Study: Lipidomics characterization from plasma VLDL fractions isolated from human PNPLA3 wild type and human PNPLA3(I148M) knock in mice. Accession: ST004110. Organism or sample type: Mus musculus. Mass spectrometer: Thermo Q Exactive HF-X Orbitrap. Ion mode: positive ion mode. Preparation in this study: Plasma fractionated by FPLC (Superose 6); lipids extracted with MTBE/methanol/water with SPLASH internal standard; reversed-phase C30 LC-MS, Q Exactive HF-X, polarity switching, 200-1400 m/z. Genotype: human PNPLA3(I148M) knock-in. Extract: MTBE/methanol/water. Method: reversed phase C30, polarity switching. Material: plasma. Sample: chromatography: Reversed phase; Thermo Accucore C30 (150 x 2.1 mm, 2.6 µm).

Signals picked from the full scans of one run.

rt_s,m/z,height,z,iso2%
1194,263.1867,1.7e5,-,-
1194,432.2385,1.5e5,-,-
1194,688.5217,1.4e5,-,-
1194,235.1917,1.3e5,-,-
1194,219.1241,1.2e5,-,-
1194,248.1123,1.2e5,-,-
1194,240.1900,1.2e5,-,-
1194,440.3140,1.1e5,-,-
1195,923.7113,2.5e5,1,-
1195,232.1546,2.2e5,-,-
1195,477.4786,1.6e5,-,-
1195,214.0500,1.6e5,-,-
1195,873.6955,1.5e5,-,-
1195,444.3238,1.2e5,-,-
1195,660.6100,1.1e5,-,-
1195,429.3191,1.9e5,-,-
1195,293.2089,1.4e5,-,-
1195,240.1531,1.2e5,-,-
1196,942.7559,1.5e5,-,-
1196,339.2140,1.3e5,-,-
1197,229.1049,1.6e5,-,-
1197,258.1562,1.4e5,-,-
1197,430.3645,1.3e5,-,-
1197,294.2279,1.2e5,-,-
1198,899.7114,3.6e5,1,-
1198,801.4952,1.4e5,-,-
1198,497.4248,1.3e5,-,-
1199,746.6611,1.7e5,-,-
1199,337.1380,1.3e5,-,-
1199,243.1705,1.2e5,-,-
1200,1015.8095,2.7e5,-,-
1200,877.7846,2.3e5,-,-
1200,761.6724,2.1e5,-,-
1200,518.2602,1.7e5,-,-
1200,945.8336,1.5e5,-,-
1200,337.1606,1.4e5,-,-
1200,343.2459,1.4e5,-,-
1200,285.1924,1.3e5,-,-
1200,634.6337,1.2e5,-,-
1201,227.1870,2.6e5,-,-
1201,257.1361,1.8e5,-,-
1201,251.1254,1.3e5,-,-
1201,475.3936,1.1e5,-,-
1202,286.2378,1.5e5,-,-
1202,220.1059,1.4e5,-,-
1202,230.1752,1.4e5,-,-
1202,216.1596,1.3e5,-,-
1202,706.5948,1.3e5,-,-
1202,213.1097,3.8e5,-,-
1202,667.6636,1.1e5,-,-
1203,265.1325,1.5e5,-,-
1203,207.1494,1.5e5,-,-
1203,740.7022,1.5e5,-,-
1203,243.0195,1.3e5,-,-
1203,279.1442,1.2e5,-,-
1204,226.1299,2.3e5,-,-
1204,278.1602,1.6e5,-,-
1204,373.1834,1.4e5,-,-
1204,476.3070,1.2e5,-,-
1204,339.2504,1.0e5,-,-
1205,409.3123,3.4e5,-,-
1205,689.6432,2.0e5,-,-
1205,354.2852,1.2e5,-,-
1206,240.1082,1.4e5,-,-
1207,873.6953,2.3e5,-,-
1207,994.7874,1.6e5,-,-
1207,204.1240,1.5e5,-,-
1207,295.2244,1.3e5,-,-
1207,278.2691,1.1e5,-,-
1208,919.7590,2.4e5,-,-
1208,254.1611,1.7e5,-,-
1208,251.2231,1.2e5,-,-
1209,335.2191,1.4e5,-,-
1209,524.3678,1.3e5,-,-
1210,235.1303,2.4e5,-,-
1210,372.2804,1.7e5,-,-
1210,365.1926,1.6e5,-,-
1210,212.1758,1.4e5,-,-
1210,297.2034,1.3e5,-,-
1210,294.9390,2.1e5,-,-
1210,225.2074,1.3e5,-,-
1210,321.2037,1.2e5,-,-
1211,877.7850,3.3e5,1,-
1211,991.8091,2.0e5,-,-
1211,245.1363,1.7e5,-,-
1211,927.7310,1.6e5,-,-
1211,906.7564,1.4e5,-,-
1212,551.2411,2.7e5,-,-
1212,281.1723,1.6e5,-,-
1212,329.1570,1.5e5,-,-
1212,444.3239,1.5e5,-,-
1212,321.2643,1.3e5,-,-
1212,327.3006,1.1e5,-,-
1213,792.7086,3.0e5,1,-
1213,483.2722,1.7e5,-,-
1213,360.1807,1.6e5,-,-
1214,243.1454,2.8e5,-,-
1214,290.2339,2.3e5,-,-
1214,221.1013,2.0e5,-,-
1214,620.5993,1.6e5,-,-
1214,277.2022,1.5e5,-,-
1214,220.1058,1.3e5,-,-
1215,440.3139,1.4e5,-,-
1216,849.6956,3.4e5,1,-
1216,453.3983,1.4e5,-,-
1217,204.1596,2.0e5,-,-
1218,880.7191,2.3e5,-,-
1218,965.7934,2.4e5,1,-
1218,942.7972,2.4e5,-,-
1218,210.0852,1.8e5,-,-
1218,217.1198,1.2e5,-,-
1219,949.7274,1.8e5,-,-
1220,414.2699,1.7e5,-,-
1220,688.5216,1.6e5,-,-
1220,222.1349,1.5e5,-,-
1220,637.6251,1.5e5,-,-
1220,354.2851,1.5e5,-,-
1220,216.1456,1.3e5,-,-
1220,333.2397,1.1e5,-,-
1221,249.1556,2.4e5,-,-
1221,325.1984,1.8e5,-,-
1221,381.3404,1.4e5,-,-
1221,281.2337,1.4e5,-,-
1221,210.1702,1.3e5,-,-
1221,353.2296,1.3e5,-,-
1222,917.7012,2.4e5,-,-
1222,590.6072,2.0e5,-,-
1222,372.2805,1.7e5,-,-
1222,432.2386,1.5e5,-,-
1222,329.1571,1.5e5,-,-
1222,223.0701,1.4e5,-,-
1222,335.9784,1.3e5,-,-
1223,204.1240,1.6e5,-,-
1223,323.1829,1.5e5,-,-
1223,240.1532,1.4e5,-,-
1223,235.1916,1.2e5,-,-
1224,619.5966,3.2e5,-,-
1224,740.5789,1.8e5,-,-
1224,320.2559,1.6e5,-,-
1224,393.2979,1.4e5,-,-
1224,662.6649,1.4e5,-,-
1224,801.4955,1.3e5,-,-
1225,218.1082,1.7e5,-,-
1225,343.2459,1.3e5,-,-
1225,868.7401,2.6e5,1,-
1225,675.6593,1.6e5,-,-
1225,264.1811,1.6e5,-,-
1225,293.2087,1.5e5,-,-
1225,265.0037,1.4e5,-,-
1225,466.3766,1.3e5,-,-
1226,214.1802,1.9e5,-,-
1226,475.3938,1.6e5,-,-
1226,341.1571,1.5e5,-,-
1226,259.1519,1.3e5,-,-
1227,341.1119,1.6e5,-,-
1228,931.9184,2.4e5,-,-
1228,215.1756,1.8e5,-,-
1228,953.8981,1.8e5,-,-
1228,224.9440,1.8e5,-,-
1228,241.0697,1.5e5,-,-
1229,832.7407,2.5e5,-,-
1229,941.7007,2.4e5,1,-
1229,270.1426,2.2e5,-,-
1229,951.8870,2.0e5,-,-
1229,337.2346,2.0e5,-,-
1229,1071.9401,1.5e5,-,-
1230,973.8045,2.0e5,-,-
1230,421.3522,2.0e5,-,-
1230,230.1876,1.5e5,-,-
1230,686.6571,1.5e5,-,-
1230,272.1858,1.5e5,-,-
1231,297.1673,2.3e5,-,-
1231,444.3238,1.6e5,-,-
1231,806.7243,1.5e5,-,-
1231,241.1549,1.5e5,-,-
1231,496.3850,1.3e5,-,-
1231,335.2191,1.2e5,-,-
1232,248.1243,2.1e5,-,-
1232,766.7181,1.8e5,-,-
1232,245.1361,1.6e5,-,-
1232,765.7202,1.5e5,-,-
1232,243.1817,1.5e5,-,-
1232,569.9067,2.3e5,-,-
1232,309.2036,2.0e5,-,-
1232,277.0695,1.9e5,-,-
1232,338.1083,1.2e5,-,-
1233,311.1448,2.0e5,-,-
1233,743.6783,1.7e5,-,-
1233,425.2875,1.4e5,-,-
1233,240.1083,1.3e5,-,-
1233,660.6098,1.3e5,-,-
1233,262.1134,1.3e5,-,-
1234,272.1550,3.2e5,-,-
1234,287.1467,2.4e5,-,-
1234,341.1571,1.7e5,-,-
1234,340.3324,1.6e5,-,-
1234,209.1650,1.3e5,-,-
1235,258.1563,1.3e5,-,-
1236,680.5793,3.5e5,-,-
1236,744.6749,1.8e5,-,-
1236,673.6973,1.3e5,-,-
1237,844.7403,3.3e5,1,-
1237,282.1176,1.9e5,-,-
1237,267.1439,1.5e5,-,-
1237,628.5002,1.2e5,-,-
1238,231.1202,2.5e5,-,-
1238,239.0803,2.0e5,-,-
1238,222.1348,1.7e5,-,-
1238,267.1569,1.6e5,-,-
1238,279.1576,1.6e5,-,-
1238,271.1766,1.5e5,-,-
1238,518.2601,1.4e5,-,-
1238,739.7045,1.4e5,-,-
1238,667.6636,1.3e5,-,-
1239,993.8245,4.1e5,-,-
1239,875.7572,1.8e5,-,-
1239,279.1065,3.0e5,-,-
1239,259.1520,1.2e5,-,-
1240,908.7715,2.4e5,-,-
1240,917.7014,2.0e5,-,-
1240,325.1984,1.9e5,-,-
1240,381.3406,1.7e5,-,-
1240,313.1984,1.6e5,-,-
1240,278.2691,1.3e5,-,-
1240,497.4247,1.2e5,-,-
1241,374.3029,3.9e5,-,-
1241,994.8292,3.2e5,-,-
1241,283.2245,2.9e5,-,-
1241,254.1611,1.7e5,-,-
1241,302.2336,1.5e5,-,-
1241,335.9784,1.1e5,-,-
1242,968.8857,2.1e5,1,-
1242,406.2932,1.9e5,-,-
1242,740.5790,1.7e5,-,-
1243,972.8021,2.4e5,-,-
1243,496.3850,1.6e5,-,-
1243,286.2378,1.4e5,-,-
1243,293.1723,1.4e5,-,-
1244,751.6332,1.9e5,-,-
1245,408.3325,1.8e5,-,-
1245,407.3349,1.4e5,-,-
1246,867.6862,3.0e5,-,-
1246,425.3666,2.3e5,-,-
1247,276.1069,3.3e5,-,-
1247,311.1828,2.2e5,-,-
1247,313.1169,2.0e5,-,-
1247,765.7202,1.9e5,-,-
1247,791.6899,1.9e5,-,-
1247,339.1776,1.8e5,-,-
1247,210.1603,1.8e5,-,-
1247,240.1084,1.6e5,-,-
1247,341.1571,1.6e5,-,-
1247,333.2399,1.5e5,-,-
1247,293.1972,1.5e5,-,-
1247,261.1963,1.2e5,-,-
1247,253.1407,4.0e5,-,-
1247,207.0854,2.9e5,-,-
1247,269.1973,2.7e5,-,-
1247,785.6890,2.6e5,-,-
1247,388.2544,2.3e5,-,-
1247,269.1607,2.2e5,-,-
1247,381.1497,2.1e5,-,-
1247,248.1870,2.1e5,-,-
1247,331.2093,2.0e5,-,-
1247,615.4884,2.0e5,-,-
1247,279.1441,2.0e5,-,-
1247,420.3321,1.8e5,-,-
1247,212.1397,1.7e5,-,-
1247,251.1255,1.7e5,-,-
1247,373.1833,1.5e5,-,-
1247,278.1602,1.4e5,-,-
1247,230.2480,1.3e5,-,-
1247,265.0038,1.3e5,-,-
1248,295.1879,2.8e5,-,-
1248,748.5245,2.6e5,-,-
1248,224.6985,2.6e5,-,-
1248,455.3777,2.5e5,-,-
1248,954.8145,2.5e5,-,-
1248,231.1351,2.2e5,-,-
1248,425.2875,1.6e5,-,-
1248,935.7911,1.5e5,-,-
1248,240.1528,1.5e5,-,-
1249,224.6916,3.4e5,-,-
1249,665.5995,2.9e5,-,-
1249,289.1622,2.6e5,-,-
1249,224.9491,2.3e5,-,-
1249,320.2561,2.2e5,-,-
1249,255.2180,2.2e5,-,-
1249,246.1205,2.0e5,-,-
1249,245.1361,1.9e5,-,-
1249,323.1828,1.6e5,-,-
1249,213.1711,1.6e5,-,-
1250,928.8004,4.3e5,-,-
1250,927.8109,3.2e5,-,-
1250,1029.8825,2.8e5,-,-
1250,339.1393,2.8e5,-,-
1250,280.0968,2.8e5,-,-
1250,914.8107,2.3e5,-,-
1250,966.8287,2.3e5,-,-
1250,438.2280,2.3e5,-,-
1250,968.8374,2.1e5,-,-
1250,218.1083,2.0e5,-,-
1250,713.6563,1.9e5,-,-
1250,430.3646,1.9e5,-,-
1250,667.6629,1.8e5,-,-
1250,1072.9433,1.6e5,-,-
1250,225.2075,1.4e5,-,-
1251,993.7830,3.5e5,-,-
1251,218.4453,3.2e5,-,-
1251,599.5039,3.0e5,-,-
1251,575.5043,2.8e5,-,-
1251,661.6621,2.6e5,-,-
1251,573.9011,2.3e5,-,-
1251,219.0860,2.1e5,-,-
1251,295.2129,1.9e5,-,-
1251,252.1450,1.7e5,-,-
1251,204.1241,1.6e5,-,-
1251,668.6176,1.5e5,-,-
1251,360.1803,1.5e5,-,-
1252,255.0751,2.6e5,-,-
1252,265.2388,2.4e5,-,-
1252,991.7702,2.4e5,-,-
1252,283.1873,2.0e5,-,-
1253,223.1919,3.4e5,-,-
1253,740.7031,2.2e5,-,-
1253,384.3474,1.9e5,-,-
1253,765.7203,1.8e5,-,-
1253,618.6387,1.7e5,-,-
1253,406.3293,3.7e5,-,-
1253,684.6121,3.1e5,-,-
1253,759.6739,2.9e5,-,-
1253,248.0455,2.9e5,-,-
1253,390.2981,2.7e5,-,-
1253,269.1722,2.5e5,-,-
1253,469.3935,2.2e5,-,-
1253,240.1707,2.0e5,-,-
1253,244.1406,1.9e5,-,-
1253,280.1761,1.9e5,-,-
1253,743.6785,1.7e5,-,-
1253,638.6286,1.7e5,-,-
1253,277.2021,1.4e5,-,-
1254,237.1337,2.7e5,-,-
1254,267.1569,2.2e5,-,-
1254,282.1177,2.1e5,-,-
1254,910.7870,1.9e5,-,-
1254,252.1812,1.8e5,-,-
1254,771.6699,1.8e5,-,-
1254,209.1650,1.8e5,-,-
1254,309.2035,1.6e5,-,-
1254,339.2141,1.4e5,-,-
1255,224.1759,3.5e5,-,-
1255,1019.8419,3.1e5,1,-
1255,272.9698,2.3e5,-,-
1255,338.2176,2.0e5,-,-
1255,268.1022,1.9e5,-,-
1255,339.1778,1.8e5,-,-
1256,350.2665,3.9e5,-,-
1256,283.2130,2.1e5,-,-
1256,313.1621,2.1e5,-,-
1256,943.7174,2.0e5,-,-
1256,665.6001,1.8e5,-,-
1256,207.1494,1.6e5,-,-
1256,251.1255,1.6e5,-,-
1256,297.1673,1.5e5,-,-
1256,222.1715,1.5e5,-,-
1257,392.3136,3.5e5,-,-
1257,808.7403,2.8e5,-,-
1257,264.1815,1.5e5,-,-
1259,967.8097,2.7e5,-,-
1259,891.7428,1.9e5,-,-
1259,432.2809,1.6e5,-,-
1259,745.7554,1.4e5,-,-
1260,248.1354,2.3e5,-,-
1260,744.6751,1.7e5,-,-
1261,331.1126,3.6e5,-,-
1261,865.7271,3.4e5,1,-
1261,850.6752,3.1e5,-,-
1261,415.3034,3.0e5,-,-
1261,406.3113,2.9e5,-,-
1261,696.6291,2.7e5,-,-
1261,761.6721,2.2e5,-,-
1261,372.2805,1.8e5,-,-
1261,406.2935,1.4e5,-,-
1261,600.4692,2.2e5,-,-
1261,686.4402,2.0e5,-,-
1261,955.7709,1.7e5,-,-
1261,414.2699,1.6e5,-,-
1261,365.1926,1.5e5,-,-
1261,278.2692,1.4e5,-,-
1262,275.1238,4.3e5,-,-
1262,227.1003,3.2e5,-,-
1262,770.6905,2.2e5,-,-
1262,726.6118,2.2e5,-,-
1262,270.1426,1.8e5,-,-
1262,265.1269,1.5e5,-,-
1262,378.3212,1.5e5,-,-
1263,689.6929,2.4e5,-,-
1263,437.1937,2.2e5,-,-
1263,421.3520,1.8e5,-,-
1263,257.1361,1.7e5,-,-
